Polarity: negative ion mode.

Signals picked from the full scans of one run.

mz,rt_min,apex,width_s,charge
298.786,11.55,1.4e1,8,-
201.883,11.56,2.6e1,26,-
318.736,11.56,1.7e1,9,-
104.924,11.56,1.2e1,50,-
317.749,11.56,1.1e1,7,-
136.889,11.58,1.1e1,13,-
208.863,11.58,9.1e0,14,-
190.878,11.60,2.2e1,20,-
148.891,11.60,1.9e1,10,-
319.742,11.60,1.0e1,9,-
204.879,11.61,1.6e1,12,-
297.140,11.61,1.3e1,13,-
508.666,11.61,1.0e1,11,-
304.774,11.63,2.5e1,18,-
220.819,11.63,1.4e1,24,-
312.778,11.63,9.0e0,7,-
418.778,11.65,1.7e1,7,-
206.867,11.65,1.4e1,10,-
342.849,11.67,2.6e1,10,-
447.798,11.67,8.1e0,15,-
302.777,11.70,2.0e1,9,-
112.980,11.70,1.5e1,12,-
337.194,11.70,1.2e1,15,-
270.855,11.72,2.6e1,13,-
244.848,11.73,2.3e1,22,-
307.776,11.75,2.0e1,7,-
239.857,11.75,1.3e1,6,-
146.921,11.77,2.5e1,6,-
113.923,11.77,1.2e1,13,-
402.798,11.77,9.1e0,9,-
332.807,11.77,6.1e0,7,-
143.892,11.78,2.5e1,28,-
260.809,11.78,2.3e1,13,-
320.739,11.78,1.9e1,24,-
236.859,11.78,9.1e0,4,-
114.932,11.78,9.1e0,8,-
342.840,11.80,2.1e1,8,-
256.830,11.80,1.9e1,8,-
310.771,11.80,1.8e1,9,-
142.890,11.82,1.9e1,12,-
430.784,11.82,1.8e1,7,-
187.883,11.82,1.3e1,19,-
176.850,11.85,2.3e1,20,-
243.846,11.85,1.4e1,5,-
188.879,11.85,1.4e1,14,-
160.927,11.85,1.1e1,7,-
390.790,11.85,6.1e0,9,-
201.878,11.87,2.6e1,8,-
345.848,11.87,6.1e0,9,-
204.880,11.89,1.8e1,10,-
245.811,11.89,1.6e1,8,-
180.932,11.89,1.5e1,9,-
494.720,11.90,1.5e1,6,-
485.263,11.90,1.3e1,8,-
183.001,11.90,7.4e0,7,-
317.742,11.92,1.0e1,8,-
318.750,11.94,2.0e1,13,-
136.887,11.94,1.1e1,8,-
114.927,11.94,1.0e1,10,-
607.654,11.94,9.2e0,6,-
529.694,11.95,1.7e1,15,-
430.792,11.95,1.4e1,26,-
612.633,11.95,6.1e0,7,-
127.923,11.97,8.1e0,12,-
566.682,11.99,1.1e1,9,-
431.776,11.99,8.1e0,10,-
319.743,12.01,1.2e1,7,-
458.736,12.01,1.1e1,9,-
241.859,12.01,8.8e0,9,-
219.817,12.01,6.1e0,8,-
117.922,12.02,2.8e1,17,-
306.769,12.02,1.6e1,14,-
163.890,12.02,1.6e1,10,-
182.930,12.02,1.4e1,12,-
101.932,12.02,8.1e0,10,-
112.983,12.06,1.3e1,22,-
208.813,12.06,4.1e0,7,-
246.846,12.09,2.2e1,23,-
145.894,12.09,1.6e1,7,-
274.781,12.09,1.2e1,3,-
342.839,12.11,2.6e1,4,-
418.776,12.11,1.6e1,7,-
488.772,12.11,1.1e1,8,-
242.809,12.11,8.9e0,13,-
596.601,12.11,7.1e0,8,-
270.851,12.12,2.4e1,18,-
143.889,12.12,1.9e1,26,-
160.928,12.12,1.1e1,11,-
178.883,12.12,9.7e0,7,-
123.962,12.12,7.1e0,12,-
294.787,12.12,6.1e0,9,-
240.852,12.14,2.7e1,14,-
142.886,12.14,2.4e1,13,-
242.856,12.14,1.9e1,7,-
305.774,12.14,1.6e1,10,-
187.880,12.14,1.4e1,7,-
136.887,12.14,1.4e1,6,-
158.926,12.14,1.1e1,6,-
259.852,12.14,7.1e0,7,-
344.842,12.16,2.2e1,8,-
178.845,12.16,1.3e1,5,-
594.638,12.16,1.0e1,6,-
544.697,12.16,8.1e0,6,-
104.926,12.18,1.0e1,6,-
270.855,12.19,2.5e1,34,-
318.743,12.19,1.9e1,6,-
145.891,12.19,1.7e1,33,-
206.864,12.19,1.3e1,8,-
180.938,12.19,1.2e1,6,-
392.789,12.19,1.0e1,7,-
241.855,12.19,8.1e0,5,-
101.963,12.21,2.6e1,50,-
320.746,12.21,2.0e1,19,-
256.820,12.21,1.9e1,9,-
118.894,12.21,9.7e0,10,-
324.734,12.21,8.9e0,8,-
176.851,12.23,2.9e1,12,-
178.939,12.23,6.1e0,9,-
317.746,12.24,9.1e0,8,-
729.570,12.24,4.1e0,7,-
201.883,12.28,2.6e1,11,-
204.880,12.28,2.2e1,12,-
163.888,12.28,1.0e1,7,-
236.863,12.28,9.1e0,7,-
401.797,12.28,9.1e0,14,-
129.927,12.28,8.1e0,8,-
234.860,12.28,7.5e0,12,-
429.791,12.29,2.4e1,16,-
126.900,12.29,9.1e0,10,-
222.816,12.31,1.1e1,9,-
217.818,12.31,1.1e1,8,-
647.611,12.31,7.1e0,7,-
749.564,12.35,5.1e0,7,-
244.842,12.36,2.1e1,9,-
383.786,12.38,6.2e0,9,-
342.844,12.40,2.3e1,6,-
118.920,12.40,1.7e1,9,-
744.458,12.40,1.5e1,7,-
180.933,12.40,1.3e1,10,-
201.886,12.41,2.3e1,7,-
346.832,12.41,1.4e1,6,-
217.825,12.41,9.4e0,8,-
127.925,12.41,7.1e0,8,-
623.594,12.41,5.1e0,9,-
143.893,12.43,1.8e1,9,-
166.882,12.43,1.2e1,6,-
102.963,12.45,1.1e1,10,-
419.781,12.45,7.6e0,10,-
134.888,12.46,1.2e1,21,-
214.824,12.46,8.1e0,16,-
124.962,12.46,7.1e0,7,-
301.776,12.46,6.1e0,7,-
113.920,12.46,6.0e0,6,-
206.869,12.48,1.8e1,21,-
189.848,12.48,8.1e0,8,-
488.768,12.50,1.4e1,18,-
114.935,12.50,9.6e0,13,-
126.899,12.50,9.1e0,9,-
242.844,12.52,1.8e1,9,-
310.771,12.52,9.7e0,7,-
104.924,12.53,1.7e1,20,-
118.924,12.53,1.7e1,7,-
261.808,12.53,1.2e1,27,-
364.725,12.53,6.1e0,8,-
128.923,12.53,4.1e0,9,-
144.888,12.55,2.7e1,7,-
142.887,12.55,1.7e1,33,-
652.597,12.55,6.1e0,8,-
761.509,12.55,6.1e0,10,-
180.868,12.57,1.2e1,5,-
123.965,12.57,9.0e0,7,-
113.924,12.57,6.6e0,13,-
176.884,12.58,1.4e1,11,-
318.742,12.58,1.3e1,12,-
180.938,12.58,1.2e1,5,-
508.697,12.58,7.1e0,7,-
203.882,12.58,7.1e0,6,-
244.848,12.60,1.8e1,16,-
298.795,12.60,1.2e1,10,-
297.794,12.62,8.1e0,5,-
158.930,12.63,1.1e1,8,-
486.276,12.63,1.0e1,7,-
176.850,12.65,2.6e1,16,-
145.891,12.65,1.2e1,11,-
199.843,12.65,1.1e1,15,-
163.883,12.65,9.2e0,7,-
464.762,12.65,9.1e0,9,-
174.855,12.67,2.8e1,4,-
316.852,12.67,1.2e1,15,-
189.846,12.67,8.6e0,10,-
690.578,12.67,7.1e0,12,-
101.963,12.69,2.2e1,35,-
346.819,12.69,1.5e1,10,-
136.889,12.69,1.4e1,4,-
204.880,12.69,1.4e1,6,-
182.928,12.69,1.1e1,24,-
494.714,12.69,1.1e1,7,-
104.927,12.70,1.1e1,14,-
199.845,12.70,8.7e0,12,-
201.884,12.72,2.5e1,50,-
